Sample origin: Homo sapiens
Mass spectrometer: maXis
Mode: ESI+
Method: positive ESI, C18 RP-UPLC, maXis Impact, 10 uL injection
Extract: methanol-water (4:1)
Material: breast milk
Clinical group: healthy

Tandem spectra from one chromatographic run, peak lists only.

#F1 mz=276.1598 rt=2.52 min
# Peak m/z,Abundance
84.0427,22
86.0954,17
98.0596,59
101.0694,7
115.0854,53
116.0691,100
126.0532,38
151.1210,6
167.1162,15
181.0966,28
183.1473,85
184.1496,13
194.1147,59
195.1107,58
196.1140,11
198.1209,26
209.0881,16
211.1416,73
212.1365,45
226.1163,40
227.1009,36
260.1360,10

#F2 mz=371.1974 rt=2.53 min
# Peak m/z,Abundance
84.0431,14
110.0695,35
129.1002,74
130.0480,33
136.0737,36
156.0754,25
169.1323,14
173.1258,22
180.1119,29
181.0963,33
199.0697,14
201.1208,37
203.0989,18
208.1052,100
209.0910,21
239.1482,14
240.1333,27
241.0800,15
276.1693,27
321.1869,30
322.1754,26
339.1987,29

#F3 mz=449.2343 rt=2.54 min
# Peak m/z,Abundance
136.0741,49
183.1470,15
211.1412,15
222.0733,5
233.1258,100
234.1284,13
239.1000,56
240.1030,5
261.1206,33
336.1511,85
337.1543,14
449.2363,7

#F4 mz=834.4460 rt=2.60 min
# Peak m/z,Abundance
110.0707,7
169.0975,3
214.1541,4
252.1093,20
270.1177,5
377.2295,10
405.2256,19
406.2284,3
430.2293,4
448.2303,5
474.2447,10
491.2732,5
502.2413,8
519.2661,56
520.2701,15
567.2885,13
568.2872,6
616.3150,3
729.4044,6
730.4070,3
817.4273,3
834.4454,100

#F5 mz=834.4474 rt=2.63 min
# Peak m/z,Abundance
110.0690,12
156.0747,4
169.0966,7
214.1525,5
252.1086,25
270.1201,9
316.1836,6
334.1839,5
377.2283,13
405.2231,18
406.2321,6
430.2316,5
448.2335,6
474.2462,11
491.2729,7
502.2386,8
519.2657,54
520.2690,23
567.2891,15
729.4017,6
817.4194,5
834.4462,100

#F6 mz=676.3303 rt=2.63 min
# Peak m/z,Abundance
169.1321,19
197.1304,28
212.1035,65
281.1250,66
299.1354,100
311.1722,38
380.1925,38
381.1926,18
398.2034,78
399.2074,18
417.1769,24
434.2042,29
444.1875,40
462.1988,53
515.2576,37
533.2739,70
534.2756,27
543.2556,62
544.2583,21
561.2656,73
577.2595,27
676.3300,92

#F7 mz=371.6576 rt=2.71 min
# Peak m/z,Abundance
110.0712,77
136.0759,100
169.1344,62
197.1279,48
225.0852,54
236.1009,45
237.0935,42
245.1031,44
265.0499,51
278.1147,71
282.0800,42
283.0646,51
288.1200,68
291.1225,51
292.1139,51
300.1255,70
301.1224,45
316.0948,77
317.0844,48
323.1322,70
334.1105,94
335.0933,46

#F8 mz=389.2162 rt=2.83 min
# Peak m/z,Abundance
110.0711,74
111.0727,7
156.0758,7
162.1029,17
167.0822,17
184.1073,27
200.1402,18
203.1023,47
212.1034,100
213.1063,11
223.1541,12
233.1387,15
234.1248,11
235.1192,19
251.1496,14
322.1472,7
325.1852,19
331.1469,9
340.1642,7
347.1842,17
348.1723,8
365.1914,20

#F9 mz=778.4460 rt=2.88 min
# Peak m/z,Abundance
147.0772,5
169.1339,5
183.1496,7
197.1286,7
226.1187,33
227.1204,6
244.1295,77
245.1311,9
307.1776,7
325.1871,24
339.2043,10
422.2397,18
423.2397,5
436.2555,20
454.2660,20
455.2682,6
507.3299,23
508.3347,6
535.3238,56
536.3264,20
679.3730,6
778.4457,100

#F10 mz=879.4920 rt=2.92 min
# Peak m/z,Abundance
197.1281,4
226.1180,23
307.1760,3
310.2127,3
325.1862,11
339.2023,5
345.1764,41
346.1790,7
408.2609,3
422.2395,9
436.2542,11
437.2574,3
507.3282,13
508.3305,3
535.3227,43
536.3259,12
555.3131,16
556.3154,4
683.3719,3
760.4331,3
780.4220,3
879.4913,100

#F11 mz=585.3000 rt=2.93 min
# Peak m/z,Abundance
110.0706,23
136.0751,97
169.1329,89
197.1281,59
212.1031,23
266.1240,41
294.1493,21
315.1561,18
316.1868,44
332.1820,48
346.1784,21
367.1699,19
379.2075,17
422.2125,18
427.7099,25
432.1982,19
450.2084,43
464.2251,23
467.2354,31
561.2413,26
578.2673,100
579.2697,31

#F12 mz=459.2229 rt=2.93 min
# Peak m/z,Abundance
321.6654,34
335.6670,40
336.1635,45
336.6567,47
337.1543,24
344.6687,23
359.1642,26
377.1834,34
377.6801,29
385.6956,88
386.1913,75
386.6945,25
387.6775,24
399.6926,21
400.1870,61
400.6855,33
408.7004,100
409.2008,42
409.6916,31
419.7086,31
428.2219,41
459.2217,66

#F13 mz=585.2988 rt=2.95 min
# Peak m/z,Abundance
110.0710,32
136.0751,100
155.0916,19
169.1333,100
197.1275,57
212.1016,24
239.1127,18
266.1232,32
294.1487,18
316.1850,48
332.1793,50
346.1765,17
367.1730,18
379.2092,20
422.2128,23
427.7092,25
450.2083,41
464.2231,25
467.2335,36
561.2410,27
578.2665,91
579.2634,28

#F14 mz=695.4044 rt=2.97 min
# Peak m/z,Abundance
183.1479,13
198.1224,10
211.1427,23
226.1173,52
227.1198,6
257.1227,11
258.1074,11
275.1334,10
324.2263,4
355.1592,14
372.1855,100
373.1883,20
485.2682,6
695.4042,40

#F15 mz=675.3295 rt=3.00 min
# Peak m/z,Abundance
181.0955,7
199.1061,13
209.0906,11
227.1008,12
233.1267,40
234.1297,5
239.1003,20
261.1213,22
294.1791,5
322.1736,6
336.1525,100
337.1555,18
340.1835,5
449.2353,6
675.3288,11

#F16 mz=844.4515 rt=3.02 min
# Peak m/z,Abundance
198.1224,12
226.1171,100
226.1521,9
227.1197,14
244.1646,70
245.1684,11
311.2065,10
336.1524,11
339.2001,41
357.2483,12
469.2738,49
470.2771,18
488.2111,40
489.2154,9
573.2993,10
582.3572,55
583.3591,23
601.2936,38
602.2972,13
841.4510,92
842.4529,69
844.4507,95

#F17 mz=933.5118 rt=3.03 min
# Peak m/z,Abundance
110.0713,3
252.1080,9
270.1185,3
325.1864,2
377.2289,4
405.2231,11
406.2256,3
415.2538,3
448.2289,3
474.2447,6
491.2708,4
502.2387,4
519.2652,40
520.2685,10
529.2957,3
666.3538,7
667.3544,3
729.4010,5
816.4304,3
915.5020,2
916.4937,2
933.5112,100

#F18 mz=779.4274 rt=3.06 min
# Peak m/z,Abundance
183.1486,6
198.1232,9
211.1436,18
226.1180,72
227.1208,9
245.1124,81
246.1161,9
310.2121,10
407.2653,6
422.2395,4
424.2909,4
453.1977,7
470.2231,68
471.2260,16
507.3276,4
535.3218,22
536.3248,7
569.2913,5
666.3433,4
779.4266,100

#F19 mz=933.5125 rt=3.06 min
# Peak m/z,Abundance
110.0711,4
252.1088,10
270.1194,3
377.2291,4
405.2243,13
406.2265,3
415.2522,4
448.2282,3
474.2455,6
491.2704,4
502.2392,5
519.2656,43
520.2692,11
529.2962,3
616.3185,3
666.3544,8
729.4026,5
730.4074,3
816.4344,3
915.4996,2
916.4933,3
933.5116,100

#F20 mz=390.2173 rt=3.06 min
# Peak m/z,Abundance
115.0868,26
169.1328,51
170.1369,5
181.0954,11
183.1481,67
184.1520,6
197.1281,45
198.1240,30
209.0915,11
211.1433,100
212.1451,10
226.1178,44
227.1025,18
244.1649,7
245.1123,68
246.1154,8
264.2065,11
292.2021,37
293.2036,8
294.1800,11
310.2109,38
311.2127,8

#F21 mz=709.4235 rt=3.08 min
# Peak m/z,Abundance
183.1487,38
187.1073,38
209.0920,11
211.1438,71
282.1809,47
297.1555,21
298.1406,13
299.2074,13
306.2173,9
313.1869,9
324.2274,31
367.2698,15
382.2449,10
395.2649,48
396.2681,10
410.2392,58
411.2424,13
412.2912,36
495.3275,20
523.3228,100
524.3251,28
709.4229,96

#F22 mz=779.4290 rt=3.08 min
# Peak m/z,Abundance
183.1487,7
198.1241,10
211.1438,20
226.1184,82
227.1219,10
245.1128,91
246.1158,10
310.2113,10
339.2021,4
407.2641,6
422.2393,5
453.1986,7
470.2237,70
471.2276,18
535.3226,21
536.3250,6
569.2899,6
779.4282,100

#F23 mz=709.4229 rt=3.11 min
# Peak m/z,Abundance
183.1489,36
187.1075,37
209.0923,12
211.1438,66
282.1810,44
297.1557,23
298.1407,13
299.2072,13
313.1866,10
324.2280,28
367.2696,14
382.2449,10
395.2643,46
396.2677,10
410.2388,58
411.2421,11
412.2912,36
495.3281,20
523.3231,100
524.3259,27
596.3397,9
709.4227,91

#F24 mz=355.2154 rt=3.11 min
# Peak m/z,Abundance
84.0429,4
86.0955,5
157.1339,6
165.1384,4
181.0968,5
183.1491,100
184.1516,7
185.1274,4
187.1078,24
209.0909,6
211.1442,99
212.1459,14
278.2211,5
282.1798,36
283.1836,6
299.2066,9
306.2178,13
324.2267,15

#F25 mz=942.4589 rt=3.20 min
# Peak m/z,Abundance
169.1332,4
197.1283,5
226.1182,9
227.1028,11
307.1756,3
325.1867,11
340.1861,16
423.2240,3
451.2201,3
452.2149,5
471.2269,5
551.2812,8
565.2975,4
618.2797,31
619.2820,9
636.3699,4
664.3651,13
665.3680,5
746.3381,3
795.4053,6
843.3900,5
942.4581,100

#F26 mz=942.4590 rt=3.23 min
# Peak m/z,Abundance
101.0708,3
197.1279,5
226.1183,8
227.1025,10
307.1774,3
325.1865,10
340.1863,14
451.2184,3
452.2145,4
471.2260,5
551.2819,8
565.2960,3
618.2793,29
619.2824,8
620.2800,3
636.3690,4
664.3649,13
665.3675,5
746.3359,3
795.4054,6
843.3878,5
942.4581,100

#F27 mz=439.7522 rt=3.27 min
# Peak m/z,Abundance
86.0973,5
115.0861,22
148.0602,7
169.1328,39
181.0940,5
185.1640,36
186.1677,6
197.1281,37
198.1245,27
209.0924,6
211.1423,5
213.1591,13
226.1178,59
227.1025,7
227.1201,9
245.1122,100
246.1145,9
294.1818,9
310.2119,8
355.1611,6
422.2395,8

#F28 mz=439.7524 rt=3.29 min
# Peak m/z,Abundance
84.0467,10
115.0865,35
148.0595,10
169.1335,44
181.0971,6
183.1502,16
185.1641,39
197.1285,49
198.1261,45
209.0912,15
211.1432,8
213.1599,16
226.1190,68
227.1014,14
245.1128,100
246.1192,15
294.1784,7
307.1778,6
310.2145,13
325.1895,8
355.1599,8
422.2359,7

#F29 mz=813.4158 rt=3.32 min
# Peak m/z,Abundance
101.0715,12
197.1289,16
198.1240,7
226.1182,26
227.1037,24
263.1414,8
325.1878,28
326.1880,8
340.1864,19
341.1457,10
357.2502,14
423.2286,8
489.2387,46
490.2383,11
551.2841,10
599.2803,8
664.3670,16
695.4492,9
714.3477,12
810.4719,15
811.4736,11
813.4172,100

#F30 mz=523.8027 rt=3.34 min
# Peak m/z,Abundance
110.0711,23
133.0600,14
157.1326,26
183.1479,21
205.1175,23
224.1142,14
252.1093,45
253.1106,12
265.1310,15
310.1733,14
315.6929,16
334.1844,27
377.2453,12
378.2585,14
379.1720,28
420.2322,18
423.2551,17
424.2611,30
448.2301,51
449.2348,13
520.3102,24
521.3135,100

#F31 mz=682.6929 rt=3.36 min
# Peak m/z,Abundance
115.0870,19
129.1012,20
136.0753,56
169.1323,22
197.1273,28
198.1235,32
199.1066,38
226.1179,91
226.1546,24
227.1016,100
261.0908,34
283.1282,44
325.1854,24
338.1307,17
340.1875,57
451.2240,20
600.2628,22
601.2737,19
641.3591,16
649.3364,19
649.6673,20
682.6948,31

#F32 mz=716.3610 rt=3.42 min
# Peak m/z,Abundance
115.0862,10
198.1238,13
226.1184,100
227.1213,12
311.2066,7
339.2025,29
340.2061,5
341.1445,8
341.1822,18
342.1853,6
377.1819,7
454.2654,10
488.2140,26
489.2155,7
573.3037,6
601.2974,30
602.3008,11

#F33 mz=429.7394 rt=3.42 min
# Peak m/z,Abundance
101.0718,10
119.0489,10
123.0439,15
136.0755,61
147.0439,9
165.0544,39
180.1126,15
181.0978,34
182.0810,18
183.1497,20
191.0819,30
198.1248,10
207.1008,17
208.1082,77
209.0929,49
226.1188,41
319.1417,11
336.1652,30
337.1508,100
338.1544,14
354.1770,39
355.1825,9

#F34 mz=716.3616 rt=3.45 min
# Peak m/z,Abundance
115.0865,9
198.1235,12
211.1435,6
226.1184,100
227.1205,14
243.1456,4
263.1015,4
311.2068,7
339.2025,31
340.2068,4
341.1452,10
341.1815,12
360.1541,4
377.1819,6
439.2913,5
454.2640,11
460.2172,4
488.2144,29
489.2173,7
573.3017,5
601.2968,27
602.3013,9

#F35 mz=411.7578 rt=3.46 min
# Peak m/z,Abundance
86.0972,8
181.0970,7
183.1489,100
184.1518,10
185.1294,6
187.1079,44
188.1091,4
199.1811,21
200.1015,8
209.0942,12
211.1436,78
212.1461,9
227.1761,9
282.1820,48
283.1867,4
297.1544,5
299.2060,10
324.2260,5
382.2423,4
410.2395,11

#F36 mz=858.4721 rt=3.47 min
# Peak m/z,Abundance
183.1498,29
208.1078,33
211.1420,34
226.1181,26
244.1284,50
286.1525,25
295.1666,21
324.2303,19
337.1509,100
338.1558,18
339.2086,17
354.1777,42
434.2038,41
505.3014,37
519.2941,38
547.2903,65
548.2889,16
660.3727,26
677.3957,21
840.4622,64
841.4607,28
858.4716,93

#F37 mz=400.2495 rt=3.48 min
# Peak m/z,Abundance
84.0816,15
86.0973,17
129.1015,100
132.1011,10
141.1019,9
169.0975,15
189.0868,10
197.1659,15
201.1239,10
217.0824,15
224.1762,19
225.1626,8
226.1546,73
227.1575,9
242.1891,9
247.1316,9
252.1708,10
270.1816,20
321.2257,14
339.2392,39
340.2399,7
371.2289,8

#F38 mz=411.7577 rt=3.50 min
# Peak m/z,Abundance
86.0964,10
157.1326,4
181.0965,11
183.1495,100
184.1512,6
185.1292,5
187.1086,38
199.1806,17
200.0992,6
209.0912,16
211.1437,56
212.1474,8
216.1211,5
227.1752,4
280.1270,4
282.1807,30
298.1382,5
299.2081,7
300.2058,5
410.2412,8

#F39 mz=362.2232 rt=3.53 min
# Peak m/z,Abundance
116.0709,46
136.0751,11
141.1001,6
143.1176,11
169.0975,23
180.1123,26
181.0975,29
207.1025,11
208.1080,100
209.0918,33
210.0961,8
226.1179,9
234.1250,6
235.1473,5
252.1346,11
268.1664,6
269.1676,5
279.1445,54
280.1275,34
297.1550,12
350.2191,28
351.2028,19

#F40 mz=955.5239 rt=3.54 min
# Peak m/z,Abundance
226.1189,9
324.2286,13
337.1505,32
354.1770,17
434.2027,13
487.2902,9
519.2920,31
547.2870,49
548.2906,13
602.3545,11
632.3765,12
659.3870,8
660.3717,36
661.3742,14
677.3976,20
678.4011,9
823.4352,12
840.4615,16
841.4629,9
937.5136,29
938.5142,19
955.5236,100

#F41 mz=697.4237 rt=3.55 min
# Peak m/z,Abundance
129.1016,18
169.1335,45
171.1487,65
183.1493,33
197.1279,25
198.1233,39
199.1446,64
200.1424,17
211.1445,39
226.1181,100
226.1536,17
227.1030,48
340.1635,42
425.2509,17
453.2466,65
538.3332,25
566.3298,36
567.3258,18
584.3404,29
624.3455,20
682.3884,20
697.4219,95

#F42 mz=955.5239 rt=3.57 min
# Peak m/z,Abundance
211.1438,11
226.1188,10
324.2282,17
337.1506,39
354.1772,19
434.2022,15
487.2918,11
519.2915,35
520.2950,9
547.2870,53
548.2910,16
602.3526,14
632.3765,13
660.3715,39
661.3734,15
677.3980,22
678.4011,9
823.4376,14
840.4598,18
937.5105,36
938.5139,22
955.5229,100

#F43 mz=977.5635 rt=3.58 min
# Peak m/z,Abundance
197.1300,5
199.1434,12
226.1188,50
245.1129,49
246.1164,5
296.2005,4
312.2271,10
409.2803,9
422.2406,16
453.2000,5
470.2233,100
471.2273,21
480.3568,5
508.3487,13
666.3440,43
667.3477,11
733.4637,11
734.4618,6
779.4293,5
959.4970,7
960.4834,17
961.4884,8

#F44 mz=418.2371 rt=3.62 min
# Peak m/z,Abundance
84.0445,9
102.0564,8
110.0715,100
166.0573,10
178.1335,14
181.0609,13
199.0713,10
223.1546,29
226.0829,19
229.1537,41
233.1387,19
234.1246,13
244.0925,27
251.1490,25
261.1340,9
294.1429,8
303.1457,12
347.1814,13
348.1654,13
364.2349,11
365.1928,24
376.1602,8

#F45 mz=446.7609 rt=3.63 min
# Peak m/z,Abundance
115.0867,23
129.0646,15
169.1345,37
170.1407,15
181.0938,15
183.1493,40
197.1294,67
198.1214,51
199.1073,30
211.1464,90
226.1177,100
227.1038,45
243.1378,14
261.1329,16
264.2096,13
310.2117,48
311.2157,19
331.1366,13
339.2010,17
365.1909,27
407.2697,19
422.2336,17

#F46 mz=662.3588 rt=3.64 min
# Peak m/z,Abundance
157.0971,13
181.0969,8
185.0921,28
199.1079,5
242.1140,13
250.1188,11
258.1447,7
263.1390,69
264.1420,11
268.1292,100
269.1322,14
286.1399,67
287.1430,10
353.2186,9
363.2028,10
371.2287,22
372.2320,5
381.2132,37
382.2159,8
399.2237,28
400.2265,7
662.3583,4

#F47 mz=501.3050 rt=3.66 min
# Peak m/z,Abundance
129.1022,30
157.0966,6
171.1127,10
181.0974,19
185.0922,9
185.1650,15
197.1649,6
198.1238,5
199.1074,14
213.1597,5
216.1343,7
242.1864,9
263.1389,100
264.1420,15
268.1292,22
286.1391,12
294.1813,10
312.1917,10
357.2137,5
381.2142,7
399.2240,5
428.2871,13

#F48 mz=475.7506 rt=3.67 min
# Peak m/z,Abundance
86.0967,5
110.0713,38
116.0709,5
141.1022,9
156.1017,12
178.1337,5
183.1124,9
184.0969,6
201.1231,100
202.1263,10
223.1552,20
226.0823,7
229.1190,8
233.1390,4
244.0928,13
251.1503,22
347.1826,6
348.1692,5
365.1935,13
448.2304,7
449.2161,5
466.2410,9

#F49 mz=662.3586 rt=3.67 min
# Peak m/z,Abundance
157.0969,14
169.1339,5
181.0970,8
185.0920,28
199.1078,6
242.1136,11
250.1187,12
258.1451,7
263.1389,66
264.1419,11
268.1292,100
269.1324,15
286.1398,66
287.1426,11
353.2180,9
363.2024,10
371.2285,20
372.2311,5
381.2127,33
382.2167,8
399.2239,25
400.2264,6

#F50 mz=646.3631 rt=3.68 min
# Peak m/z,Abundance
115.0868,20
129.1022,29
169.1335,54
171.1490,92
197.1285,34
198.1252,25
199.1076,41
199.1440,100
211.1442,28
226.1184,98
226.1556,26
227.1029,93
248.1601,32
261.0898,27
310.2114,18
312.2265,21
340.1862,46
409.2820,21
411.2235,25
575.8258,22
576.3289,17
600.2716,22

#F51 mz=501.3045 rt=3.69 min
# Peak m/z,Abundance
129.1019,26
157.0968,7
166.0854,5
171.1122,11
181.0969,18
185.0919,9
185.1644,14
197.1648,6
199.1072,13
213.1599,5
216.1347,6
242.1856,7
263.1385,100
264.1427,14
268.1296,22
286.1395,10
294.1812,10
312.1915,9
329.2171,5
381.2124,7
399.2235,5
428.2860,10

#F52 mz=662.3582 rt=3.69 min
# Peak m/z,Abundance
157.0970,14
169.1332,7
171.1126,6
181.0963,8
185.0920,29
199.1073,8
242.1134,13
250.1191,11
258.1445,6
263.1389,65
264.1416,12
268.1292,100
269.1323,14
286.1396,64
287.1414,10
353.2185,8
363.2024,9
371.2286,20
381.2130,30
382.2161,8
399.2245,23
400.2288,6

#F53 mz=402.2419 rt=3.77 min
# Peak m/z,Abundance
110.0713,98
116.0706,55
178.1331,11
183.1128,11
183.1490,8
200.1392,21
223.1550,27
233.1395,63
234.1362,8
251.1499,25
260.1503,12
261.1342,24
262.1635,8
279.1454,13
302.1612,10
306.1544,8
330.1563,16
347.1820,59
348.1706,15
365.1932,100
366.1944,17
374.2183,8

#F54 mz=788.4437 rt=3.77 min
# Peak m/z,Abundance
169.1333,75
185.1646,51
197.1280,47
198.1247,25
213.1591,48
226.1181,100
227.1043,20
244.1658,59
310.2117,55
340.1872,21
381.2865,11
409.2812,18
452.2123,15
565.2969,12
584.3059,83
584.8087,57
585.3107,25
600.2680,25
682.3658,54
682.8686,45
683.3694,16
699.3362,22

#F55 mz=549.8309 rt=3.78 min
# Peak m/z,Abundance
129.1020,10
169.1337,29
170.1365,6
180.1131,5
181.0966,6
197.1287,34
198.1304,5
242.1851,12
263.1385,100
264.1404,13
268.1299,11
286.1402,6
294.1807,7
310.2119,9
312.1927,6
381.2133,5
399.2230,5
438.3061,7
509.3108,4
525.3402,13
527.3177,4

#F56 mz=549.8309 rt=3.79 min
# Peak m/z,Abundance
129.1014,18
169.1335,38
171.1118,5
181.0978,8
197.1278,35
198.1263,9
199.1102,7
242.1865,19
263.1387,100
264.1430,16
268.1288,12
286.1385,8
310.2122,11
311.2088,5
312.1936,6
381.2099,5
438.3103,9
509.3079,4
525.3404,12
526.3427,5
527.3139,5

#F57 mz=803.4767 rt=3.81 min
# Peak m/z,Abundance
110.0704,9
183.1483,6
211.1457,15
223.1544,6
251.1492,19
326.2016,8
347.1837,17
348.1873,6
365.1916,100
366.1963,20
392.2289,10
393.2325,4
439.2914,5
450.2863,8
461.2794,5
478.2770,77
479.2800,16
489.2862,4
688.4128,15
689.4093,6
803.4764,47

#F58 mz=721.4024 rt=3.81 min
# Peak m/z,Abundance
171.1129,4
213.1233,100
214.1261,11
217.1327,17
235.1428,7
245.1282,10
263.1385,10
360.1919,6
457.2425,8

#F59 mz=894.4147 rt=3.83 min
# Peak m/z,Abundance
120.0799,15
129.1017,15
136.0748,44
217.1336,100
218.1365,18
235.1433,99
245.1287,73
246.1308,17
247.1045,24
263.1382,49
342.1844,16
360.1912,19
375.1987,15
544.2365,19
725.3271,77
725.6631,96
725.9993,64
726.3351,33
806.6998,51
807.0360,84
807.3730,41
807.7026,27

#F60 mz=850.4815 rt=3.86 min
# Peak m/z,Abundance
183.1490,28
211.1437,43
212.1461,6
226.1185,17
308.1944,6
318.1812,7
323.1710,33
324.1748,4
325.2203,7
408.2601,12
415.2325,42
416.2353,10
436.2546,50
437.2565,14
533.3074,9
640.3439,19
641.3478,7
646.3893,11
737.3972,62
738.4005,24
739.4039,5
850.4819,100
